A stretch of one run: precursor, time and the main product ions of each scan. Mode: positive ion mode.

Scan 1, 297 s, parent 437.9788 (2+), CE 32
strong (>30%): 72.081 84.081 86.097 110.072 129.104 201.123
medium (5-30%): 83.061 84.045 88.040 102.054 104.107 156.077 463.594 504.612

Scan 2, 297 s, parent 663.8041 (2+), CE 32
strong (>30%): 110.072 129.103 136.077
medium (5-30%): 147.078 185.164 514.357 627.990 628.353 630.050 640.280

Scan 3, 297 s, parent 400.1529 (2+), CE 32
strong (>30%): 104.107 184.073
medium (5-30%): 72.081 86.097 110.071 186.124 382.163 492.734
weak (<5%): 60.082 84.045 87.056 88.039 106.050 125.000 127.086 130.066 141.103 156.078 159.091 201.123 217.110 302.797 378.686 388.517 388.848 443.206 483.734 493.239

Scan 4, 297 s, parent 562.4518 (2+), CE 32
strong (>30%): 84.045 84.081 86.097 110.071 129.102
medium (5-30%): 83.061 101.071 102.055 106.050 129.067 130.050 147.076 159.092 195.085 225.100 284.137 497.259 510.256 553.778 554.267 559.261 559.413 610.310 645.291 645.532 649.547 678.340 722.022

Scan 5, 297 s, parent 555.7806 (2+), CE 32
strong (>30%): 84.044 86.097 110.072 130.050 147.076 201.123 555.779
medium (5-30%): 84.081 88.039 101.071 129.102 141.103 156.077 183.113 186.125 214.119 229.120 241.082 547.270 649.336 653.328 659.006 659.339 665.013 686.355 692.018 692.360 692.701

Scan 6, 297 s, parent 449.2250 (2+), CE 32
strong (>30%): 72.081 110.072 449.224
medium (5-30%): 70.065 80.021 84.045 84.081 86.097 120.082 129.102 156.077 201.124 290.147 311.155 335.167 562.954 742.375 755.411
weak (<5%): 197.520

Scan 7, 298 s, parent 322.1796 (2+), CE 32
strong (>30%): 50.042 84.056 176.063 218.871

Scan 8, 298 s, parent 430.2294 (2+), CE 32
strong (>30%): 72.081 171.149 661.316
medium (5-30%): 183.113 199.144 201.123 532.273 662.315 760.387
weak (<5%): 70.065 73.084 84.045 102.055 112.087 115.086 172.153 211.107 229.118 239.150 241.130 259.092 287.135 380.695 385.222 416.178 433.203 533.278 643.307

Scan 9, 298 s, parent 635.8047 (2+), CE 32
strong (>30%): 110.071 186.124 635.806
medium (5-30%): 127.088 129.103 141.103 169.096 201.125 214.118 239.152 525.768 529.246 539.768 583.288 583.780 626.801 627.300 843.389 941.469 958.421 1057.511
weak (<5%): 130.051 147.077 186.159 330.144 486.276 540.273 959.419

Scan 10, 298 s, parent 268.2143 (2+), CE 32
strong (>30%): 209.079
medium (5-30%): 72.045 84.081 107.010 112.113 119.599 128.112 268.215
weak (<5%): 58.065 81.070 84.044 86.098 95.086 98.097 99.080 110.097 127.124 128.615 129.139 155.155 184.185 209.031 209.042 210.082 210.174 250.698 259.212 259.703

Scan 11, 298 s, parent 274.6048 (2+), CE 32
strong (>30%): 107.049 136.076 237.089 247.107 252.095 274.604
medium (5-30%): 84.045 85.027 86.096 121.028 132.102 140.002 153.066 167.034 197.043 202.086 228.160 237.590 242.931 243.090 252.597 259.603 260.899 266.092 302.801
weak (<5%): 123.044

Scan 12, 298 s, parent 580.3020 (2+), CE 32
strong (>30%): 84.044 84.081 86.096 110.071 129.103 231.097
medium (5-30%): 101.071 102.054 125.497 130.050 136.075 147.077 156.077 201.124 203.104 226.123 302.777 568.254 575.788 588.318

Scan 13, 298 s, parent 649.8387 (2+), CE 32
strong (>30%): 649.842
medium (5-30%): 101.070 102.054 110.071 129.102 130.050 136.076 140.071 147.075 168.066 185.165 213.159 332.145 640.827 641.327 727.346 754.848 755.102 755.358 755.633 759.089 759.354 812.392 892.425
weak (<5%): 138.053 231.098 646.712 759.619

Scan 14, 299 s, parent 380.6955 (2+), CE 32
strong (>30%): 72.081 129.103 331.062 349.075
medium (5-30%): 70.029 70.065 75.578 84.081 110.071 112.294 201.125 216.894 226.118 238.039 239.153 294.174 367.066 489.271 526.948

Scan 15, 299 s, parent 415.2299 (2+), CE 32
strong (>30%): 60.045 70.066 72.081 84.045 84.081 86.097 110.072 110.097 129.103 155.119 187.145 201.126 266.151 267.134 284.163 397.241
medium (5-30%): 88.039 101.072 104.053 156.078 173.129 183.116 186.126 229.122 403.180 407.195 487.232 514.738

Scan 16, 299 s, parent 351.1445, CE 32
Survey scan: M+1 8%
strong (>30%): 351.144
weak (<5%): 250.017 333.135

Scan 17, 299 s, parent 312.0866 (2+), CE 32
strong (>30%): 136.076 182.082 247.108 248.126 276.123 293.114 294.134 299.063 331.062 349.073
medium (5-30%): 145.073 165.056 225.018 238.039 243.028 350.073 354.942 367.084

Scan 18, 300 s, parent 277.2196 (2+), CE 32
strong (>30%): 72.045 84.081 112.113 119.599 128.113 129.139 231.113 259.114
medium (5-30%): 58.065 84.044 98.096 103.125 110.096 121.100 124.991 128.615 184.182 203.222 218.869 229.240 235.171 241.691 250.701 259.210 259.710 268.215 268.716 474.406

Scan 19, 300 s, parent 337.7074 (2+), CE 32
strong (>30%): 72.081 74.060 84.044 84.081 129.103 130.087 140.071 147.113 199.145 203.103 213.025 231.098 246.182 444.317
medium (5-30%): 56.050 102.055 168.065 171.148 185.092 201.122 212.017 213.085 229.119 319.067 337.709 345.249 445.320 573.358

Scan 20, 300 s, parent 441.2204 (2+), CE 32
strong (>30%): 84.081 86.096 110.071 129.102 201.124 441.219 512.293
medium (5-30%): 70.029 70.065 72.081 84.045 88.039 92.947 141.102 158.093 183.116 229.120 302.797 310.138 512.622 711.365 859.441

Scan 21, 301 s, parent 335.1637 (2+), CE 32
strong (>30%): 70.065 74.060 110.071 118.050 187.109 205.083 251.148
medium (5-30%): 72.045 75.997 86.096 116.070 159.078 160.061 166.062 186.087 187.073 233.077 234.125 235.121 261.056 282.149 288.146 303.154 304.943 306.160 324.169 338.184 437.246

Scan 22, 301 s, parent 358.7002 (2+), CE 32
strong (>30%): 72.081 171.149 403.230 518.259
medium (5-30%): 55.055 110.072 187.107 199.144 274.187 287.137 519.259 617.318
weak (<5%): 70.030 70.065 73.085 84.081 86.096 112.088 115.088 172.155 175.119 215.103 239.150 256.178 304.167 314.179 389.215 404.236

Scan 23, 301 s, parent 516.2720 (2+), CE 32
strong (>30%): 72.081 86.096 110.072 129.102 159.113 187.145 203.103 231.098 555.588 832.870
medium (5-30%): 74.060 84.045 84.081 101.071 130.050 140.071 147.077 185.093 187.108 215.141 226.121 243.141 275.171 360.142 460.259 555.918 559.316 801.436

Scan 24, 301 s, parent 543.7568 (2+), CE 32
strong (>30%): 84.044 84.080 110.072 129.102 130.050 147.076 227.065 234.108 355.161
medium (5-30%): 86.096 101.071 136.075 199.071 209.057 216.098 217.082 239.147 284.086 337.152 383.157 534.759 576.300 687.331 704.354 754.335 755.337 853.390 940.429

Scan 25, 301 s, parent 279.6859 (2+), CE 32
strong (>30%): 279.687
medium (5-30%): 149.024 183.148 206.152 306.218
weak (<5%): 69.623 84.080 112.112 161.948 208.881 215.081

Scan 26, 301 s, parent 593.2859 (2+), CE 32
strong (>30%): 84.045 84.081 86.097 110.071 129.102 593.287
medium (5-30%): 83.060 101.071 102.056 111.075 130.048 147.077 186.123 195.078 201.125 225.097 253.093 421.717 462.252 479.232 536.747 537.244 554.276 584.278 584.778 590.331 705.372 722.367

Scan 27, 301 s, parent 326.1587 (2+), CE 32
strong (>30%): 70.065 110.071 187.108 251.149
medium (5-30%): 51.794 55.128 436.225 638.388

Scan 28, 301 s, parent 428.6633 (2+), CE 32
strong (>30%): 84.081 86.097 110.071 129.103
medium (5-30%): 70.065 72.081 84.045 87.056 88.039 156.077 186.124 201.124 307.284

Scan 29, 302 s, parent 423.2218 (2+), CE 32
strong (>30%): 72.081 171.149 647.300
medium (5-30%): 187.108 199.144 239.150 532.274 648.302
weak (<5%): 70.065 73.084 112.086 115.086 172.152 215.104 241.080 241.130 256.176 259.094 269.124 274.184 287.135 314.169 371.202 403.230 416.178 433.203 533.278 746.367

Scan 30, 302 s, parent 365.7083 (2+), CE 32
strong (>30%): 72.081 171.149 532.273
medium (5-30%): 55.054 70.065 183.113 199.144 201.124 274.187 287.133 403.230 533.279 631.342
weak (<5%): 73.084 84.044 102.055 112.087 115.087 172.152 175.119 229.113 239.151 287.676 308.664 316.176 365.705 385.217 404.235

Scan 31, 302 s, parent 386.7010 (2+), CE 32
strong (>30%): 308.164 364.706
medium (5-30%): 70.065 84.044 86.097 102.055 110.060 112.087 128.071 166.114 222.656 230.635 286.642 287.179 308.666 343.185 356.194 365.207
weak (<5%): 82.065 115.086 175.119 257.113 287.678 288.205 299.157 299.653 314.194 343.689

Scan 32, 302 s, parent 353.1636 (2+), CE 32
strong (>30%): 74.060 84.044 90.055 110.071 237.129 301.129
medium (5-30%): 56.050 72.081 136.075 166.061 170.045 187.072 205.081 209.140 228.113 273.136 284.102 299.635 302.132 308.640 334.152 384.165 400.198 402.178 441.209 515.227 604.273 616.268

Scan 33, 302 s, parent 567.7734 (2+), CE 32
strong (>30%): 545.779 546.280
medium (5-30%): 125.071 173.092 474.231 489.240 489.743 530.774 531.274 567.775
weak (<5%): 84.044 84.081 86.060 110.072 112.087 115.087 143.082 155.080 171.076 175.119 183.077 201.087 222.657 287.179 474.729 536.771 537.275 873.443

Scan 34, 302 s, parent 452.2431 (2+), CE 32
strong (>30%): 74.060 129.102 140.071 203.103 231.098 673.388
medium (5-30%): 72.081 84.044 84.081 86.096 101.071 102.055 130.086 147.113 168.065 185.092 215.139 226.119 243.135 244.130 261.156 332.194 360.140 431.262 446.894 452.245 544.346 674.392

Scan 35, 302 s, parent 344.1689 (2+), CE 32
strong (>30%): 70.065 84.044 98.097 102.055 110.058 128.070 130.050 181.134 209.129 227.138 344.168 433.205
medium (5-30%): 72.081 82.065 85.028 112.087 148.060 201.124 211.108 239.150 259.089 270.646 279.648 304.163 335.163 393.225 415.195 434.209

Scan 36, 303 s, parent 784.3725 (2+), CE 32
strong (>30%): 784.364
medium (5-30%): 129.102 136.076 576.311 691.339 947.497
weak (<5%): 110.072 187.071 193.098 216.096 221.092 239.152 240.135 302.099 355.164 390.211 477.246 489.281 552.292 552.794 593.251 609.807 775.358 775.859 819.437 948.496 966.129 1103.587

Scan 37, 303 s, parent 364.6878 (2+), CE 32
strong (>30%): 70.065
medium (5-30%): 86.096 87.055 88.039 112.087 128.070 229.155 287.180 308.164 308.665 386.177 466.166 483.194 500.221 501.217
weak (<5%): 84.044 110.059 115.086 222.656 230.635 299.145 341.684 343.187 356.187 369.149 441.188 472.227 499.302

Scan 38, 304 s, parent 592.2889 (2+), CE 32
strong (>30%): 110.072 186.124 592.290
medium (5-30%): 127.087 141.102 169.097 214.119 225.099 239.151 243.108 485.733 486.262 539.769 540.266 583.288 583.781 756.364 871.395 941.460 970.468 971.455
weak (<5%): 88.040 313.188 378.686 514.267 584.279 757.356 872.389

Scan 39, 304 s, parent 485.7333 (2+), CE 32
strong (>30%): 72.081 110.071 378.685 485.733
medium (5-30%): 187.108 215.103 225.098 239.151 243.108 312.167 326.164 369.680 370.179 379.186 419.215 419.715 433.212 433.712 442.214 476.729 477.230 514.262 728.358
weak (<5%): 164.118 241.127 256.177 335.169 357.226

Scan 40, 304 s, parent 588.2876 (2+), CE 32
strong (>30%): 588.288
medium (5-30%): 531.745 532.245
weak (<5%): 84.045 86.096 102.055 110.072 112.087 115.086 126.055 129.066 147.079 153.066 157.061 166.114 171.077 175.120 181.063 222.656 271.179 287.177 288.200 522.740 556.323 579.286 579.778 685.364 786.401

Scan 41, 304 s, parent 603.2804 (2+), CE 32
strong (>30%): 603.281
medium (5-30%): 110.072 186.124 450.195 550.760 594.767
weak (<5%): 84.044 127.087 129.102 141.102 147.076 169.097 214.119 265.091 378.214 394.142 468.231 482.229 482.733 491.232 536.763 537.256 551.258 559.765 560.269 594.277 595.263 756.375

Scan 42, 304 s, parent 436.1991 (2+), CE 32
strong (>30%): 110.071 369.680 436.199
medium (5-30%): 72.081 187.107 312.166 370.180 378.686 379.186 383.677 384.176 392.681 427.192 427.694 629.288
weak (<5%): 70.065 88.039 102.055 112.087 225.097 239.152 241.129 243.107 326.164 371.201 486.270 514.264 601.300

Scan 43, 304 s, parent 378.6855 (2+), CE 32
strong (>30%): 110.071 312.167 378.682
medium (5-30%): 70.065 72.081 84.045 102.055 156.077 186.124 239.151 256.176 312.668 326.165 326.663 335.168 340.158 361.167 369.680 370.177 373.164 486.265 514.262
weak (<5%): 84.081 100.076 111.075 112.087 115.087 344.147

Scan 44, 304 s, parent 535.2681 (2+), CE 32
strong (>30%): 110.071 535.265
medium (5-30%): 84.044 84.081 86.096 101.071 102.055 129.102 130.050 136.076 171.149 185.166 199.146 225.097 239.152 243.106 378.684 468.745 482.745 483.247 486.263 526.262 526.760 756.368 827.438 871.382
weak (<5%): 187.108 187.144

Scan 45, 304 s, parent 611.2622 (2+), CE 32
strong (>30%): 611.265
medium (5-30%): 86.097 110.071 129.102 186.125 340.159 361.170 558.750 559.244 572.951 573.278 602.258 602.755
weak (<5%): 101.070 141.102 156.077 214.119 331.648 351.133 352.660 361.669 394.171 544.743 567.746 573.609 593.748 603.258 858.909

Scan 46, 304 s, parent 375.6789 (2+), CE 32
strong (>30%): 72.081 110.072 375.679
medium (5-30%): 70.065 99.092 112.087 127.087 229.155 312.167 319.137 360.509 369.679 378.684 386.182 436.198 436.696 485.736 728.364
weak (<5%): 55.055 84.044 86.096 187.108 360.842 367.167 370.180 379.184 383.676 499.300

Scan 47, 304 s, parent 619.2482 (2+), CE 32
strong (>30%): 110.071 186.124 610.246 610.737 619.250
medium (5-30%): 86.096 87.054 112.087 127.087 129.101 141.102 156.077 169.097 214.117 221.104 225.094 275.019 442.189 552.724 553.225 566.234 566.731 567.227 581.200 587.745 588.246 601.727 609.738

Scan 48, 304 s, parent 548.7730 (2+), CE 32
strong (>30%): 110.071 156.077 186.124 214.118 548.773
medium (5-30%): 87.055 88.039 127.087 141.102 169.097 187.108 239.151 442.217 532.272 669.332 784.360 883.429 884.431
weak (<5%): 100.076 112.087 115.087 187.127 215.100 241.130 267.108 313.187 335.169 540.261

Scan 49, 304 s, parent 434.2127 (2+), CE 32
strong (>30%): 72.081 110.072 156.077 434.209
medium (5-30%): 70.065 84.044 86.097 111.075 112.088 115.088 129.102 157.081 169.097 187.109 201.124 215.104 239.149 241.129 267.111 302.797 326.666 335.170 335.673 419.718 420.215 514.263 532.280 652.303

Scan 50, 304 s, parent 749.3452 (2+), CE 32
strong (>30%): 129.102 136.076 216.098 749.353
medium (5-30%): 105.066 106.050 110.071 175.071 187.071 193.082 221.093 239.150 240.134 303.130 337.149 350.133 408.173 653.296 688.304 696.820 732.331 740.335 740.851 741.338 745.604 745.867 1090.520 1091.494

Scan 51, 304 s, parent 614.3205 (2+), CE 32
strong (>30%): 86.097 110.072 129.102 138.055 185.093 186.125 235.092 332.146 592.818 605.258 605.787
medium (5-30%): 87.055 126.055 144.066 148.061 157.098 168.066 204.089 255.111 450.197 500.221 561.748 586.269 587.233 593.313 606.280 879.473 896.493

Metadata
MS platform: Thermo Q Exactive HF-X Orbitrap
Run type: pooled QC
Sample: material: Seminal plasma; chromatography: Reversed phase; Acquity UPLC HSS T3 C18 (100 x 2.1mm, 1.8um)
Study: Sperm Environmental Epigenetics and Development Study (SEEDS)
